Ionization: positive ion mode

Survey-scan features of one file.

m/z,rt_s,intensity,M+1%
388.040,89,6.1e3,-
154.021,89,7.0e3,-
257.979,90,4.8e3,-
362.889,91,2.6e4,-
88.953,91,2.3e4,-
285.104,91,1.4e4,-
273.955,91,1.3e4,-
198.940,91,1.3e4,-
77.038,91,1.2e4,-
88.022,91,1.2e4,-
163.028,91,9.9e3,-
100.112,91,9.4e3,-
350.835,91,7.6e3,-
151.035,91,7.1e3,-
231.908,91,7.1e3,-
280.099,91,6.4e3,-
220.874,91,5.9e3,-
272.933,92,5.3e3,-
239.969,94,3.3e3,-
236.070,94,2.3e4,-
236.999,94,3.4e3,-
129.979,95,3.3e3,-
110.008,95,2.5e4,-
218.974,95,4.1e3,-
215.092,98,7.1e3,-
236.073,99,2.0e4,-
235.049,100,6.3e3,-
157.103,100,3.3e3,-
218.974,101,3.8e3,-
128.019,102,1.9e4,-
195.963,102,4.6e3,-
290.944,102,7.7e3,-
236.070,103,2.3e4,-
160.987,103,1.2e4,-
130.015,103,3.3e3,-
145.002,103,3.3e3,-
118.122,103,8.1e3,8
162.007,103,3.9e3,-
236.995,104,3.1e3,-
220.023,104,6.2e3,-
185.559,104,3.5e3,-
187.055,105,5.6e3,20
257.979,105,6.5e3,-
236.073,106,2.1e4,-
203.034,106,8.2e3,-
334.027,106,6.1e3,35
275.073,106,6.1e3,-
239.966,106,3.5e3,-
134.117,106,1.0e4,-
79.018,106,6.4e3,-
218.977,106,4.6e3,-
236.999,107,3.2e3,-
274.965,107,3.2e3,-
185.022,107,6.5e3,-
169.046,108,3.4e3,-
362.087,108,6.7e3,-
136.062,108,4.1e3,-
167.012,109,9.0e3,-
297.106,109,5.7e3,-
636.084,109,3.9e3,23
385.224,109,3.3e3,42
174.053,110,4.0e3,-
192.066,110,1.5e4,12
146.058,110,8.7e3,-
209.091,110,8.6e3,-
246.206,110,5.9e3,-
136.072,110,4.6e3,-
489.553,110,4.4e3,-
375.193,110,4.2e3,24
478.574,110,4.0e3,-
218.974,110,3.9e3,-
459.062,110,3.4e3,-
321.108,111,4.9e3,32
603.259,111,4.4e3,30
478.031,111,3.8e3,-
343.095,111,7.3e3,-
100.075,111,4.0e3,-
467.574,111,3.3e3,48
257.351,112,3.7e3,-
136.062,112,2.6e4,-
334.521,112,2.5e4,-
668.030,112,2.2e4,-
278.071,112,1.5e4,25
338.049,112,1.5e4,30
346.534,112,1.1e4,-
330.059,112,9.7e3,-
263.354,112,9.5e3,-
652.064,112,8.4e3,-
397.013,112,8.2e3,31
383.010,112,7.0e3,-
660.571,112,5.5e3,47
374.007,112,5.4e3,-
448.395,112,4.4e3,-
675.094,112,4.3e3,23
482.582,112,4.2e3,36
268.107,112,4.1e3,-
380.020,112,4.0e3,33
672.082,112,3.7e3,-
326.528,112,3.4e3,-
364.043,112,3.4e3,-
231.026,112,3.4e3,-
388.012,112,1.1e4,28
691.061,112,9.9e3,23
347.045,112,6.1e3,-
375.552,112,4.4e3,-
300.683,112,4.2e3,32
281.508,112,3.6e3,-
335.057,113,1.8e4,23
556.003,113,1.7e4,-
518.055,113,1.4e4,-
363.034,113,1.0e4,23
324.059,113,9.5e3,-
420.079,113,6.9e3,20
405.010,113,6.3e3,61
574.014,113,5.0e3,27
135.030,113,4.9e3,-
680.078,113,4.7e3,58
466.374,113,4.2e3,-
373.006,113,3.8e3,-
124.087,113,3.2e3,-
540.034,113,3.1e3,-
354.530,113,1.1e4,-
707.048,113,8.5e3,-
153.041,113,7.8e3,-
396.007,113,5.7e3,73
464.083,113,4.8e3,-
558.061,113,4.3e3,-
498.554,113,2.5e4,48
490.572,113,8.9e3,-
517.529,113,7.0e3,-
462.006,113,6.4e3,-
332.705,113,4.7e3,38
494.586,113,4.7e3,43
509.541,113,3.7e3,-
247.167,113,3.2e3,-
310.176,114,1.2e4,19
487.579,114,1.2e4,39
493.292,114,7.0e3,47
254.161,114,6.2e3,-
504.283,114,4.0e3,48
487.039,114,1.0e4,-
506.547,114,8.0e3,34
278.563,114,4.1e3,-
120.336,114,2.7e4,-
149.059,114,2.4e4,10
346.526,114,1.7e4,-
102.046,114,1.7e4,-
91.054,114,1.4e4,7
692.043,114,1.3e4,-
369.112,114,1.3e4,-
355.531,114,9.5e3,32
486.284,114,9.3e3,51
93.069,114,8.0e3,-
188.067,114,7.8e3,-
388.501,114,7.0e3,29
77.038,114,7.0e3,-
468.067,114,6.9e3,36
333.989,114,5.5e3,-
204.033,114,5.4e3,-
234.059,114,5.3e3,-
397.506,114,5.0e3,35
497.276,114,4.6e3,55
676.069,114,4.5e3,-
935.121,114,3.9e3,-
453.065,114,3.8e3,-
263.071,114,3.7e3,-
246.206,114,3.6e3,-
506.015,114,3.6e3,-
347.028,114,3.5e3,-
119.073,114,1.2e4,-
131.049,114,1.0e4,-
267.029,114,9.0e3,-
279.092,114,7.7e3,-
302.001,114,6.0e3,-
117.057,114,4.0e3,-
245.061,114,3.3e3,-
491.587,115,1.9e4,40
502.579,115,5.5e3,42
339.068,115,3.6e3,-
529.535,115,3.2e3,53
491.582,115,2.0e4,37
499.582,115,1.3e4,34
510.562,115,1.2e4,36
550.117,115,1.1e4,19
439.598,115,8.0e3,-
294.536,115,6.2e3,-
353.359,115,5.4e3,45
458.571,115,4.4e3,-
447.592,115,3.9e3,-
340.708,115,3.9e3,-
359.361,115,3.7e3,-
589.138,115,2.5e4,19
314.047,115,7.8e3,26
518.556,115,7.3e3,40
438.086,115,4.0e3,-
518.025,115,3.6e3,-
306.049,116,1.5e4,19
573.143,116,1.5e4,-
462.100,116,1.1e4,-
476.037,116,6.2e3,-
315.055,116,4.7e3,-
447.056,116,4.0e3,-
480.575,116,3.6e3,-
336.070,116,1.6e4,12
440.088,116,5.6e3,-
179.131,116,5.2e3,27
244.165,116,1.7e4,-
357.252,116,1.4e4,-
670.092,116,9.2e3,27
179.128,116,6.2e3,23
459.064,116,3.5e3,-
396.707,116,3.4e3,46
357.248,117,1.3e4,-
236.073,117,6.8e3,-
385.717,117,5.9e3,46
549.279,117,4.3e3,-
472.283,117,4.1e3,48
467.057,117,3.6e3,-
459.601,117,1.1e4,34
478.576,117,5.8e3,-
401.213,117,4.9e3,-
319.384,117,4.2e3,-
429.067,117,3.1e3,51
467.597,117,3.9e3,-
240.102,118,1.1e4,15
448.083,118,3.2e3,-
263.596,118,2.5e4,23
342.165,118,1.2e4,19
236.070,118,6.4e3,-
447.547,118,3.6e3,-
574.129,118,2.7e4,20
306.543,118,1.1e4,28
299.082,118,5.5e3,37
315.547,118,5.0e3,-
612.077,118,3.2e3,-
590.123,119,1.2e4,19
305.086,119,8.3e3,-
314.540,119,4.8e3,-
552.736,119,4.0e3,57
375.190,119,2.0e4,21
378.132,119,1.5e4,-
408.220,119,8.4e3,43
523.226,119,5.4e3,61
534.214,119,5.4e3,51
430.206,119,5.3e3,42
452.093,119,4.8e3,37
282.119,119,4.7e3,-
460.092,119,4.6e3,-
487.238,119,4.5e3,51
328.693,119,4.2e3,43
509.221,119,9.0e3,46
265.080,119,4.6e3,-
370.203,120,3.4e3,54
146.059,120,3.2e3,-
237.087,120,9.6e3,-
350.102,120,3.8e3,-
217.104,120,8.4e3,-
546.806,121,8.2e3,54
381.701,121,6.8e3,-
377.523,121,4.3e3,-
88.953,121,2.3e4,-
198.940,121,1.2e4,-
88.023,121,1.1e4,-
231.908,121,7.9e3,-
77.038,121,7.9e3,-
100.112,121,6.7e3,-
368.848,121,5.9e3,-
216.951,121,3.4e3,-
236.073,121,7.3e3,-
374.878,121,4.4e3,-
126.989,122,3.9e3,-
315.677,122,4.6e3,55
326.144,122,3.9e3,-
180.101,122,7.7e3,27
368.084,123,3.9e3,-
472.240,123,2.3e4,19
320.096,123,1.7e4,10
349.112,123,1.3e4,32
327.169,123,1.3e4,23
290.086,123,1.0e4,-
247.128,123,9.5e3,-
137.045,123,4.5e3,-
148.060,123,7.8e3,-
255.598,123,5.3e3,-
434.122,124,3.6e3,-
276.181,124,2.1e4,-
368.873,124,3.8e3,-
279.092,125,5.9e3,-
360.535,125,5.9e3,41
118.122,125,5.1e3,-
239.962,125,4.6e3,-
169.046,126,4.1e3,-
302.192,126,3.4e3,-
172.071,126,6.3e3,-
236.073,126,5.5e3,-
258.064,127,1.6e4,-
195.121,127,1.5e4,-
233.077,127,1.2e4,-
242.100,127,1.2e4,-
217.369,127,7.8e3,-
150.049,127,6.3e3,-
138.541,127,5.8e3,-
129.535,127,4.6e3,-
117.039,127,5.2e3,-
299.090,127,4.9e3,-
236.070,128,5.5e3,-
252.071,128,8.9e3,-
298.042,128,5.2e3,-
247.128,129,2.1e4,11
351.563,129,7.5e3,26
450.261,129,6.0e3,57
664.171,129,4.6e3,27
201.123,129,3.9e3,-
370.537,129,3.6e3,-
202.013,129,4.4e3,-
218.151,130,6.0e3,-
260.199,130,3.5e3,-
431.534,130,1.5e4,6
635.804,130,8.3e3,61
432.200,130,4.0e3,-
624.814,130,3.9e3,61
646.792,130,3.7e3,68
349.144,131,4.9e3,33
408.883,132,4.4e3,-
207.112,132,6.2e3,-
410.725,132,5.6e3,48
201.042,132,9.1e3,-
98.536,132,4.2e3,-
218.148,132,6.4e3,-
126.990,132,4.1e3,-
254.135,133,6.7e3,16
173.080,133,5.7e3,-
334.160,133,4.3e3,-
449.245,133,4.0e3,71
297.169,133,2.7e4,32
482.759,133,9.9e3,43
195.063,133,4.3e3,-
446.260,133,3.9e3,36
462.203,133,3.9e3,52
129.979,133,3.5e3,-
70.012,134,4.4e3,-
168.024,134,3.4e3,-
365.211,134,2.6e4,36
472.756,134,4.0e3,-
517.259,134,3.7e3,-
384.183,134,3.5e3,-
343.202,134,1.0e4,-
485.360,134,6.6e3,25
420.258,135,3.9e3,-
206.047,135,4.6e3,-
391.228,136,1.5e4,57
229.152,136,8.8e3,-
185.022,136,6.8e3,-
270.191,136,5.9e3,-
140.998,136,5.5e3,-
236.070,136,5.0e3,-
553.952,137,4.7e3,77
383.561,137,4.8e3,63
181.072,137,4.6e3,-
475.750,137,3.6e3,58
500.922,138,8.6e3,79
272.933,138,7.0e3,-
320.078,138,5.8e3,-
136.062,138,2.6e4,6
239.149,138,1.1e4,-
543.807,138,4.0e3,-
323.173,138,7.6e3,20
330.199,138,6.2e3,-
544.054,138,4.7e3,-
230.138,138,4.5e3,-
592.511,138,3.4e3,-
174.053,138,3.2e3,-
375.188,139,4.0e3,-
231.907,139,4.0e3,-
551.561,139,3.2e3,-
346.221,140,1.5e4,15
276.181,140,4.5e3,-
311.580,140,3.3e3,-
229.155,140,8.2e3,-
302.197,140,4.2e3,-
170.060,140,2.8e4,-
159.092,140,1.9e4,-
117.058,140,1.6e4,-
132.081,140,1.4e4,14
115.054,140,1.3e4,-
289.049,140,1.3e4,16
188.318,140,1.2e4,-
586.296,140,9.9e3,-
130.064,140,9.5e3,-
142.065,140,9.2e3,-
227.078,140,8.4e3,-
178.135,140,8.0e3,-
145.085,140,6.4e3,-
306.038,140,6.1e3,-
442.993,140,4.4e3,41
160.075,140,4.2e3,-
373.000,140,4.1e3,20
622.327,141,8.4e3,9
178.132,141,8.1e3,-
586.044,141,7.1e3,110
